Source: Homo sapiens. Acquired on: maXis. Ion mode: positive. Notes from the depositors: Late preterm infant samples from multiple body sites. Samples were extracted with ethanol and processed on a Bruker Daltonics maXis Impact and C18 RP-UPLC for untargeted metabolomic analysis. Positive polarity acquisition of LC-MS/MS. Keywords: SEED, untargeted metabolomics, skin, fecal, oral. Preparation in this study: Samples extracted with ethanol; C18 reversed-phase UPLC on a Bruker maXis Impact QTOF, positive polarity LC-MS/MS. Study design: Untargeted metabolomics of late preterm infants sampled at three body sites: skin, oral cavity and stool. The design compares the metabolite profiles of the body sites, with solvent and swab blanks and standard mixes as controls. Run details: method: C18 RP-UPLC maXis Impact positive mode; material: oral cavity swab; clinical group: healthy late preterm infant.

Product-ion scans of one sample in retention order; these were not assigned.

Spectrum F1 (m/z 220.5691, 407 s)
215.0190,825 / 212.9830,56 / 202.0079,40 / 197.0083,490 / 178.9990,280 / 168.9907,157 / 160.9878,107 / 150.9812,437 / 106.0337,111 / 105.0322,1000 / 95.0487,149 / 77.0366,58 / 60.9289,42

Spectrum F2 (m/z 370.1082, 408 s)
368.1408,42 / 253.0100,52 / 163.0722,526 / 106.0353,51 / 105.0313,1000 / 95.0473,51

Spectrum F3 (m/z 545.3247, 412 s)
543.3348,295 / 486.3423,236 / 485.3391,1000 / 401.2119,244 / 383.2008,225 / 371.2376,328 / 357.2210,292 / 227.1251,442 / 213.1098,394 / 189.1099,360 / 175.0949,237 / 157.0846,240 / 133.0835,261 / 125.0947,277

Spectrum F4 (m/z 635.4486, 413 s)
633.4099,164 / 573.3907,59 / 373.2223,69 / 356.2135,94 / 355.2107,455 / 339.2061,41 / 338.2033,183 / 337.2012,1000 / 337.1008,140 / 335.2152,117 / 321.2369,43 / 319.1909,132 / 177.1114,41 / 133.0835,94

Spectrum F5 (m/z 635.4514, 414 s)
633.4125,152 / 373.2236,108 / 356.2166,69 / 355.2133,378 / 338.2065,207 / 337.2028,1000 / 337.1028,107 / 319.1920,155 / 89.0584,41

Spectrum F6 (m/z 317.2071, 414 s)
150.0619,125 / 149.0587,1000 / 105.0319,339

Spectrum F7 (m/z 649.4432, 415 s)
649.4450,1000 / 647.4203,53 / 354.1776,112 / 353.1749,644 / 352.1732,28 / 351.1779,57 / 338.1054,59 / 337.1693,37 / 337.1023,340 / 336.1680,73 / 335.1644,370 / 334.1573,80 / 333.1572,30 / 321.2375,76

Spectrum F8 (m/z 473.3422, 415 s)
473.3417,1000 / 471.3262,129 / 471.1375,7 / 429.3387,7 / 411.3179,7 / 295.2068,7 / 279.2247,9 / 207.1729,11 / 161.0955,6 / 135.1151,7 / 133.0997,12 / 109.1003,8 / 107.0851,7 / 83.0854,7

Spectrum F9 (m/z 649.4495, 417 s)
649.4510,1000 / 647.4050,29 / 646.4044,15 / 354.1803,25 / 353.1787,134 / 351.1808,13 / 338.1109,33 / 337.2029,14 / 337.1056,232 / 336.1721,13 / 335.1672,69 / 334.1610,29 / 242.2845,15 / 133.0863,25

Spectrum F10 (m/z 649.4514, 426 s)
649.4519,1000 / 647.3995,144 / 387.1856,33 / 371.1785,63 / 370.1776,164 / 369.1743,752 / 351.1639,77 / 337.1071,114

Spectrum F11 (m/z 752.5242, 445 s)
752.5248,388 / 751.5212,1000

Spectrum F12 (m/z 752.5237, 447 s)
752.5244,389 / 751.5210,1000

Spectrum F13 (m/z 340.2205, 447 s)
340.2214,1000 / 321.1261,93 / 318.2080,100 / 277.0970,203 / 251.0817,291 / 249.1211,87 / 233.0710,177 / 227.1061,73 / 207.0545,255 / 183.0782,88 / 163.0765,119 / 163.0282,98 / 161.0651,91 / 105.0337,121

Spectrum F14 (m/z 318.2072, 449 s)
318.2079,1000 / 277.0974,265 / 251.0820,516 / 233.0700,284 / 227.1064,160 / 207.0550,364 / 205.0919,116 / 189.0453,105 / 183.0798,158 / 181.0393,135 / 163.0298,141 / 161.0659,202 / 150.0628,111 / 149.0609,127

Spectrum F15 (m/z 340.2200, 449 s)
340.2210,810 / 318.2086,143 / 299.2787,181 / 298.2756,1000 / 281.2702,109 / 280.2662,632 / 277.0980,166 / 251.0823,305 / 233.0728,134 / 207.0546,201 / 172.1330,105 / 163.0780,138 / 142.1595,166 / 105.0340,187

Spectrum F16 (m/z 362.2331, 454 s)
362.2340,1000 / 340.2220,145 / 321.1223,78 / 277.0977,220 / 271.1325,54 / 251.0809,228 / 249.1179,92 / 233.0698,169 / 225.0661,77 / 207.0541,191 / 189.0451,61 / 181.0393,81 / 163.0288,68 / 161.0663,76

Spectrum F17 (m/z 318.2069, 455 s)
318.2077,1000 / 296.1958,160 / 277.0970,320 / 251.0810,505 / 233.0706,251 / 227.1062,139 / 207.0549,416 / 205.0932,143 / 189.0434,107 / 183.0795,163 / 181.0384,181 / 163.0273,146 / 161.0651,191 / 149.0612,143

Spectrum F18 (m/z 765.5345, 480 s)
765.5347,1000 / 450.3069,128 / 449.3037,407 / 337.1053,19 / 133.0860,17

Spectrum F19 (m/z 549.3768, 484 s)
549.3762,1000 / 547.4055,42 / 547.3641,43 / 546.4059,120 / 545.4084,7 / 421.2249,7 / 381.1872,11 / 337.1057,18 / 171.0617,6 / 155.0697,6 / 133.0891,5

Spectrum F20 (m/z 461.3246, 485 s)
461.3245,1000 / 459.3581,27 / 458.3559,111 / 458.3095,18 / 441.3674,23 / 440.3613,48 / 423.3525,37 / 422.3490,171 / 404.3440,21 / 293.1351,22 / 161.1322,22 / 135.1159,22 / 133.1007,22 / 121.1025,17

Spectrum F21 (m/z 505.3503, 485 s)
505.3507,1000 / 503.3792,47 / 503.3381,36 / 502.3796,155 / 501.3767,9 / 378.1858,7 / 377.1955,13 / 337.1651,11 / 199.0931,8 / 186.0840,9 / 156.0768,14 / 111.0423,7 / 109.1005,7 / 95.0851,10

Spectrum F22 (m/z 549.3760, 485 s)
549.3765,817 / 547.4090,310 / 546.4060,1000 / 545.4055,53

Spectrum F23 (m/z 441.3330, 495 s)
439.5044,181 / 439.3283,136 / 438.5018,194 / 424.3313,321 / 423.3271,1000 / 381.3162,123 / 381.2774,106 / 353.2784,104 / 341.2878,95 / 340.2812,167 / 285.1850,131 / 191.1823,94 / 135.0830,100 / 121.0979,94

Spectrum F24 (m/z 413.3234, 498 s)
413.3228,1000 / 411.4737,66 / 410.4763,102 / 213.1600,47 / 185.1345,51 / 163.1450,52 / 149.0964,68

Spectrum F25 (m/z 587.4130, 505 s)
587.4128,1000 / 585.4325,67 / 584.4224,17 / 584.3742,11 / 558.0167,32 / 441.3174,7 / 411.3687,16 / 317.1737,16 / 285.2694,7 / 284.2719,14 / 261.1336,13 / 215.1267,9 / 153.0913,7

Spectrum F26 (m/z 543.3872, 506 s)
543.3865,1000 / 541.4059,103 / 541.3196,11 / 540.4035,16 / 499.3412,11 / 337.1077,21 / 333.2397,9 / 287.1442,15 / 279.1240,8 / 251.0536,36 / 223.0619,17 / 222.1221,8 / 215.1267,10 / 179.0684,10

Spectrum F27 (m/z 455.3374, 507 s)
455.3351,1000 / 453.3387,136 / 452.3199,26 / 438.3434,26 / 437.3416,79 / 435.3182,17 / 408.3367,14 / 407.3254,41 / 217.1566,15 / 207.1742,13 / 191.1806,18 / 149.0583,25 / 135.1169,20 / 133.0990,18

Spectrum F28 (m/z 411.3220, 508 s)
171.1170,1000 / 133.1012,869 / 95.0852,935

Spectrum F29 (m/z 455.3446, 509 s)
453.3402,551 / 438.3489,301 / 437.3414,1000 / 435.3263,328 / 407.3318,313 / 395.3308,191 / 255.2120,220 / 191.1414,269 / 183.1027,162 / 171.1148,183 / 149.1322,486 / 149.0622,173 / 121.1041,181 / 95.0857,216

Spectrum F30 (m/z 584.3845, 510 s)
584.3819,1000 / 582.8748,63 / 582.3876,115 / 581.3952,125 / 558.0187,126 / 399.3084,64 / 327.2726,37 / 319.1399,37 / 283.1784,37 / 133.0852,156 / 89.0602,77

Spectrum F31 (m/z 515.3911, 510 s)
515.3913,1000 / 513.3655,92 / 513.3125,32 / 513.2816,35 / 496.3470,31 / 495.3284,52 / 478.3328,49 / 477.3299,109

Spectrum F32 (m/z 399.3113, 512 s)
399.3055,1000 / 397.2941,116 / 381.3211,54 / 379.3178,63 / 149.0604,61 / 133.1005,54 / 125.0598,64 / 115.9647,70 / 97.0650,128 / 81.0703,56

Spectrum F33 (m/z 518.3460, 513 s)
518.3436,1000 / 516.3920,40 / 516.3321,37 / 515.3911,102 / 515.3444,47 / 377.2172,36 / 333.1927,40 / 309.2796,34 / 209.0791,41 / 177.1134,59 / 144.0777,68 / 133.0843,86 / 109.1019,38 / 89.0593,41

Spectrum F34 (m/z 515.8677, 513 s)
513.3708,1000 / 477.3360,236 / 333.1895,271 / 313.2680,252 / 309.2764,223 / 245.1382,247 / 227.1295,319 / 189.1126,214 / 177.1117,257 / 144.0759,247 / 133.0864,533 / 89.0565,375

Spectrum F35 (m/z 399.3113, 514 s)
399.3098,1000 / 397.3138,105 / 384.3318,53 / 381.3136,53 / 105.0343,68

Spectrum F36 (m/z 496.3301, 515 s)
496.3304,505 / 494.5660,1000 / 494.3483,61 / 313.2771,61 / 177.1097,70 / 89.0602,78

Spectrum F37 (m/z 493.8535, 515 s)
491.3159,971 / 451.3275,809 / 177.1113,1000 / 119.0853,885

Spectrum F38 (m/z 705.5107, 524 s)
705.5096,878 / 703.4874,86 / 702.4732,54 / 543.4476,50 / 542.4409,81 / 366.1382,139 / 365.1366,1000 / 337.1065,74 / 184.0737,267

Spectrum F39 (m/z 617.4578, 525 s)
617.4594,1000 / 615.4415,64 / 558.0169,208 / 540.0064,565 / 477.9891,241 / 475.9926,92 / 457.9840,28 / 455.9875,97 / 415.9705,81 / 413.9720,78 / 393.9691,101 / 337.1052,29 / 331.9565,44 / 289.9464,35

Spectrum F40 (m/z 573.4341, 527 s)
573.4339,1000 / 571.4177,41 / 570.4402,11 / 411.3581,23 / 365.1357,14 / 337.1084,31 / 261.1090,11

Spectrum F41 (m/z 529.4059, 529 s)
529.4068,1000 / 527.3802,46 / 526.4252,18 / 526.2947,16 / 135.1178,16

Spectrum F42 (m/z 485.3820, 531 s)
485.3814,1000 / 483.3657,50 / 483.3123,22 / 443.2946,26 / 163.0720,19

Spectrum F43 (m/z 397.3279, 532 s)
397.3276,1000 / 337.1022,74 / 159.1185,123 / 147.1186,57 / 133.1019,55 / 95.0848,81

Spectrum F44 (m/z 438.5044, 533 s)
438.5042,1000 / 421.3382,42 / 419.3405,38 / 324.2733,32 / 285.2215,57 / 231.1750,37 / 227.1042,38 / 189.1653,68 / 189.1304,33 / 177.1662,39 / 137.1328,32 / 135.1160,56 / 121.1013,42 / 109.0993,33

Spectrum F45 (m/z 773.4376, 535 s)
461.3297,47 / 460.3265,313 / 459.3235,1000 / 338.1093,65 / 337.1048,261

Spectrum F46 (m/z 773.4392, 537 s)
771.5583,77 / 770.5450,50 / 461.3269,48 / 460.3258,352 / 459.3226,1000 / 338.1075,67 / 337.1071,358 / 184.0714,66

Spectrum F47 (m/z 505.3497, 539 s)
505.3494,1000 / 503.3567,20 / 365.1391,34 / 337.1030,19 / 199.1353,17

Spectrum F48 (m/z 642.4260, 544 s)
642.4254,1000 / 640.4992,20 / 640.4385,21 / 640.4003,18 / 639.4423,48 / 423.3643,20 / 377.2201,21 / 325.1971,36 / 317.1738,23 / 177.1147,32 / 166.0879,20 / 144.0756,38 / 133.0866,42 / 89.0576,34

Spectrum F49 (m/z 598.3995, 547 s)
598.3991,1000 / 596.4084,58 / 595.4059,54 / 569.3129,37 / 423.3645,30 / 337.1088,49 / 210.1186,28 / 173.0967,24 / 162.9085,52 / 149.0936,30 / 144.0759,35 / 135.1156,24 / 89.0599,49

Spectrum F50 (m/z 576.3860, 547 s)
576.3859,1000 / 574.3857,20 / 573.3789,10 / 569.3138,12 / 537.3145,20 / 377.2122,25 / 337.1069,28 / 333.1856,11 / 261.1141,16 / 177.1100,30 / 166.0899,15 / 144.0764,27 / 133.0858,48 / 89.0590,39

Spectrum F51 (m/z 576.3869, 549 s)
576.3835,1000 / 574.4138,44 / 573.3822,88 / 441.3206,38 / 439.3548,98 / 337.1018,108 / 333.1897,45 / 321.1632,64 / 265.1425,37 / 261.1061,42 / 177.1131,41 / 133.0866,60 / 107.0830,47 / 89.0578,52

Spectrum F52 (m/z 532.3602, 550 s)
532.3602,1000 / 530.3538,27 / 529.8508,23 / 529.3665,24 / 525.2890,32 / 377.2155,57 / 337.1062,33 / 166.0944,30 / 133.0851,57 / 89.0603,65

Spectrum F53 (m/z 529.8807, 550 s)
527.4223,563 / 527.3931,407 / 525.2961,487 / 144.0775,487 / 133.0866,546 / 89.0597,1000

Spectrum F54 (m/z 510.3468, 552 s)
510.3483,1000 / 508.5832,396 / 133.0864,106

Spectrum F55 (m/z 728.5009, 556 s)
728.5004,1000 / 726.5276,31 / 726.1763,38 / 725.8281,40 / 725.5070,43 / 621.4124,29 / 563.3730,40 / 447.2893,39 / 389.2567,51 / 337.1046,135 / 184.0734,112 / 175.1339,49 / 157.1043,30 / 117.0899,41

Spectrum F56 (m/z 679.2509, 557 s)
366.1383,235 / 365.1357,1000 / 338.1091,104 / 337.1042,502

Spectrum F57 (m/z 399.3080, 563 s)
399.3091,1000 / 396.4633,41 / 379.3152,36 / 275.2746,49 / 163.1474,34 / 135.1164,48 / 115.9647,107

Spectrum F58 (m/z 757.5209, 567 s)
757.5198,1000 / 755.5646,78 / 754.5538,30 / 679.4557,24 / 621.4222,40 / 563.3774,45 / 505.3326,39 / 447.2913,46 / 445.2311,25 / 389.2502,46 / 186.1264,36 / 184.0734,546 / 175.1345,35 / 117.0908,57

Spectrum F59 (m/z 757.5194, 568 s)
757.5208,1000 / 755.5642,48 / 679.4634,28 / 621.4191,37 / 563.3766,45 / 505.3366,39 / 447.2923,45 / 389.2525,39 / 233.1730,27 / 186.1252,35 / 185.0785,41 / 184.0737,400 / 175.1326,34 / 117.0895,27

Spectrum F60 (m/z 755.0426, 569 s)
752.5145,130 / 751.5179,253 / 679.4541,115 / 621.4188,157 / 563.3792,283 / 505.3347,142 / 447.2913,246 / 445.2322,113 / 389.2543,168 / 331.2137,109 / 233.1737,159 / 186.1254,152 / 184.0738,1000 / 117.0899,243

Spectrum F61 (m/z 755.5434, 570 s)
753.5502,154 / 753.4966,53 / 752.5222,86 / 621.4125,70 / 563.3741,66 / 505.3330,110 / 457.3154,78 / 447.2929,156 / 389.2551,86 / 337.1047,66 / 184.0735,1000 / 175.1346,105 / 117.0905,60 / 115.0734,53

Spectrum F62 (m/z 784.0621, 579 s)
781.5779,78 / 679.4591,75 / 621.4176,83 / 563.3756,106 / 505.3345,99 / 447.2972,146 / 389.2566,67 / 233.1758,66 / 184.0731,1000 / 175.1334,168 / 157.1231,56 / 157.1040,62 / 117.0910,203 / 99.0801,79

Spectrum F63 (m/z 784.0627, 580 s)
737.5032,70 / 679.4587,82 / 621.4210,89 / 563.3770,108 / 505.3336,116 / 447.2909,131 / 389.2504,111 / 233.1743,95 / 215.1444,74 / 186.1263,76 / 184.0737,1000 / 175.1335,121 / 157.1212,108 / 117.0904,201

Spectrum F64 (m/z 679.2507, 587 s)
366.1397,188 / 365.1362,1000 / 338.1090,104 / 337.1049,453

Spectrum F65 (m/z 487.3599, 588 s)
487.3606,1000 / 337.1106,44

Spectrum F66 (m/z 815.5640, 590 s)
815.5618,1000 / 795.5409,45 / 737.5081,42 / 679.4640,37 / 621.4156,58 / 563.3722,63 / 505.3342,50 / 447.2939,70 / 389.2509,57 / 337.1032,46 / 233.1752,43 / 186.1218,38 / 175.1303,44 / 117.0907,38

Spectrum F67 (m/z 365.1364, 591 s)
365.1374,1000 / 243.0972,79

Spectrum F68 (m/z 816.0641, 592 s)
816.0648,1000 / 814.5527,102 / 795.5413,38 / 737.4992,37 / 679.4633,52 / 621.4211,49 / 563.3775,45 / 505.3330,58 / 447.2910,59 / 389.2530,58 / 337.1028,46 / 175.1321,45 / 157.1028,30 / 117.0905,44

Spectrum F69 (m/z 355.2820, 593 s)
355.2814,1000 / 308.8957,27

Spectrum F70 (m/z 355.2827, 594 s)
355.4192,30 / 355.2826,1000 / 354.4084,229

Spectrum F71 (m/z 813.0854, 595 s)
795.5428,356 / 737.4966,360 / 679.4581,465 / 634.5834,277 / 621.4156,545 / 563.3746,884 / 505.3313,604 / 447.2937,1000 / 389.2518,550 / 331.2058,265 / 233.1764,398 / 186.1249,386 / 175.1328,441 / 117.0914,587

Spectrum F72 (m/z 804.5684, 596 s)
802.8876,1000 / 801.5440,283 / 801.0392,333 / 795.5479,167 / 737.4969,171 / 679.4565,205 / 621.4219,190 / 563.3744,240 / 505.3373,333 / 447.2929,327 / 389.2549,192 / 117.0900,219 / 115.0755,204 / 99.0802,167

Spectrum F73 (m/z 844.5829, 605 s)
844.5835,1000 / 795.5410,30 / 737.5009,46 / 679.4609,65 / 621.4172,46 / 564.3817,35 / 563.3751,74 / 505.3372,59 / 447.2935,76 / 389.2507,59 / 233.1762,36 / 186.1241,49 / 157.1046,34 / 117.0906,49

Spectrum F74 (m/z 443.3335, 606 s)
443.3348,1000 / 441.3177,28 / 389.1809,45 / 315.1030,30 / 259.0351,52 / 179.0680,35 / 133.1040,28 / 117.9602,26

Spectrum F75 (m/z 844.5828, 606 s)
844.5832,1000 / 737.5008,39 / 679.4599,70 / 621.4182,69 / 563.3761,79 / 505.3362,57 / 447.2918,60 / 389.2555,48 / 331.2090,32 / 186.1246,46 / 175.1338,52 / 157.1218,36 / 157.1033,41 / 117.0903,33

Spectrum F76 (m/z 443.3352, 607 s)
443.3336,1000 / 441.3156,50 / 389.1727,61

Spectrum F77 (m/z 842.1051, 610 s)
839.5717,492 / 795.5376,484 / 737.4980,555 / 679.4650,520 / 621.4166,658 / 563.3760,752 / 506.3327,449 / 505.3391,666 / 447.2891,795 / 337.1058,634 / 175.1317,941 / 157.1007,469 / 117.0906,1000 / 115.0765,500

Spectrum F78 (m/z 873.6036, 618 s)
873.6050,1000 / 853.5800,41 / 795.5472,47 / 737.5046,66 / 679.4604,66 / 621.4210,83 / 563.3766,78 / 505.3346,64 / 447.2961,60 / 186.1241,81 / 175.1337,59 / 157.1214,47 / 157.1033,46 / 117.0906,78

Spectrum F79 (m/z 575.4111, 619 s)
575.4133,1000 / 573.4406,73 / 573.3986,61 / 413.3677,60 / 412.3652,414 / 411.3615,131 / 389.2473,60 / 337.1034,83 / 175.1354,55 / 157.1206,64 / 137.1067,71 / 117.0924,56 / 108.0874,80 / 87.0434,44

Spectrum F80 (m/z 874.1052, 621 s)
874.1056,1000 / 872.5845,55 / 795.5416,57 / 680.4602,62 / 679.4590,86 / 621.4177,76 / 563.3754,83 / 505.3338,74 / 447.2923,81 / 389.2495,67 / 186.1236,61 / 157.1231,55 / 157.1027,95 / 117.0923,90

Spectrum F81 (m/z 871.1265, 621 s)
795.5369,333 / 738.5073,326 / 737.5085,370 / 622.4137,347 / 621.4129,630 / 563.3778,680 / 505.3357,985 / 447.2945,620 / 389.2490,501 / 233.1756,553 / 175.1328,545 / 157.1204,553 / 157.1030,595 / 117.0920,1000

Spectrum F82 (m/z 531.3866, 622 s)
531.3840,1000 / 489.8135,52 / 487.8004,51 / 444.8092,64 / 426.7964,176 / 424.8017,96 / 381.8011,92 / 379.8028,61 / 363.7942,62 / 354.8111,68 / 336.8036,107 / 334.8057,85 / 318.7947,115 / 307.8188,51

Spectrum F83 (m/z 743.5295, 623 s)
741.5914,435 / 737.5043,545 / 679.4573,639 / 525.3483,600 / 505.3340,706 / 496.3235,965 / 467.3116,439 / 447.2948,828 / 438.2882,1000 / 409.2651,706 / 389.2524,443 / 380.2490,600 / 175.1302,796 / 117.0915,584

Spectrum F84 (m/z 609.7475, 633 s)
609.7496,1000 / 607.5290,83 / 563.3769,73 / 506.3458,45 / 505.3309,87 / 447.2910,78 / 409.2664,57 / 389.2487,74 / 365.1456,44 / 261.1351,49 / 249.0650,68 / 247.0474,51 / 203.0934,64 / 174.0751,55

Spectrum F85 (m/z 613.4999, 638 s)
613.5044,1000 / 610.4217,76 / 610.0844,159 / 597.4537,48 / 415.2552,49 / 177.1157,54 / 133.0827,59

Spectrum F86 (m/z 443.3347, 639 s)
443.3340,1000 / 441.3236,54 / 389.1694,42 / 333.1065,59 / 315.0978,38 / 259.0327,36 / 179.0707,33

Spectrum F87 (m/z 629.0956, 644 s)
629.0942,1000 / 621.4238,68 / 563.3776,87 / 505.3322,74 / 496.3311,48 / 447.2876,69 / 389.2533,49 / 380.2489,91 / 317.1733,42 / 249.0621,48 / 232.1127,43 / 203.0944,62 / 186.1232,43 / 117.0922,63

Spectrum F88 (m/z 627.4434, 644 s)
625.4971,109 / 625.0378,194 / 624.0341,1000 / 621.4212,157 / 563.3742,186 / 505.3321,127 / 447.2939,206 / 438.2894,181 / 409.7722,115 / 389.2514,174 / 380.2490,117 / 203.0951,140 / 174.0718,207 / 117.0901,98

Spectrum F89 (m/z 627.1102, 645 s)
625.5007,137 / 625.0378,130 / 624.0346,1000 / 623.0294,134 / 622.4207,79 / 621.4221,141 / 563.3806,109 / 505.3353,126 / 467.3108,130 / 447.2955,252 / 409.2719,77 / 389.2552,82 / 232.1123,95 / 117.0907,125

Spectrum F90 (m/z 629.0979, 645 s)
629.0955,1000 / 621.4193,83 / 564.3807,43 / 563.3750,47 / 505.3343,74 / 467.3091,42 / 447.2920,65 / 438.2863,46 / 389.2491,96 / 203.0926,39 / 186.1239,38 / 175.1344,38 / 174.0720,43 / 155.0796,46

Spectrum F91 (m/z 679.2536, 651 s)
366.1406,206 / 365.1365,1000 / 338.1070,98 / 337.1056,501
